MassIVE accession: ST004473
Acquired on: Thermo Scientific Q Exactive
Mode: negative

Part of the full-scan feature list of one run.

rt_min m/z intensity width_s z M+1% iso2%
18.42 96.960 1.9e5 7 - - -
18.43 140.964 2.2e5 5 - - -
18.43 78.937 9.3e4 14 - - -
18.43 154.940 5.7e4 19 - - -
18.45 155.065 7.4e4 7 - - -
18.46 99.038 3.3e4 30 - - -
18.48 140.964 2.0e5 8 - - -
18.48 94.951 1.2e5 7 - - -
18.48 78.937 9.1e4 13 - - -
18.48 173.032 4.3e4 13 - - -
18.49 96.939 2.8e5 10 - - -
18.49 278.001 1.2e5 43 - - -
18.50 91.030 8.9e4 11 - - -
18.50 96.985 6.3e4 4 - - -
18.51 98.974 1.5e5 5 - - -
18.53 145.155 5.8e4 5 - - -
18.53 247.990 5.7e4 34 - - -
18.54 313.931 1.6e5 28 - - -
18.54 98.974 1.5e5 2 - - -
18.55 96.940 2.4e5 4 - - -
18.55 95.010 1.2e5 10 - - -
18.55 78.981 8.8e4 12 - - -
18.56 155.066 6.5e4 10 - - -
18.57 98.974 1.6e5 15 - - -
18.61 91.030 9.7e4 6 - - -
18.62 96.960 2.1e5 4 - - -
18.62 154.941 5.1e4 12 - - -
18.63 96.985 7.1e4 10 - - -
18.65 96.939 2.3e5 3 - - -
18.65 141.071 1.6e5 4 - - -
18.65 91.030 1.0e5 6 - - -
18.67 97.000 2.6e5 4 - - -
18.69 96.939 2.8e5 5 - - -
18.74 97.000 2.7e5 5 - - -
18.74 95.010 1.2e5 9 - - -
18.74 78.981 8.7e4 10 - - -
18.75 122.025 4.3e4 4 - - -
18.76 98.974 1.3e5 4 - - -
18.77 96.939 2.6e5 5 - - -
18.77 91.030 1.0e5 5 - - -
18.79 96.960 2.0e5 7 - - -
18.81 141.071 1.2e5 5 - - -
18.81 95.011 1.0e5 5 - - -
18.81 78.982 7.1e4 5 - - -
18.82 91.030 1.1e5 2 - - -
18.83 96.985 7.1e4 6 - - -
18.84 96.939 2.7e5 7 - - -
18.84 154.940 5.7e4 10 - - -
18.85 98.974 1.4e5 7 - - -
18.85 94.951 1.3e5 10 - - -
18.86 91.030 1.1e5 2 - - -
18.87 112.052 2.7e5 64 - - -
18.91 141.070 1.3e5 5 - - -
18.91 78.981 8.3e4 10 - - -
18.93 96.985 7.1e4 3 - - -
18.95 98.974 1.3e5 4 - - -
18.96 97.000 2.5e5 2 - - -
18.96 141.071 1.3e5 4 - - -
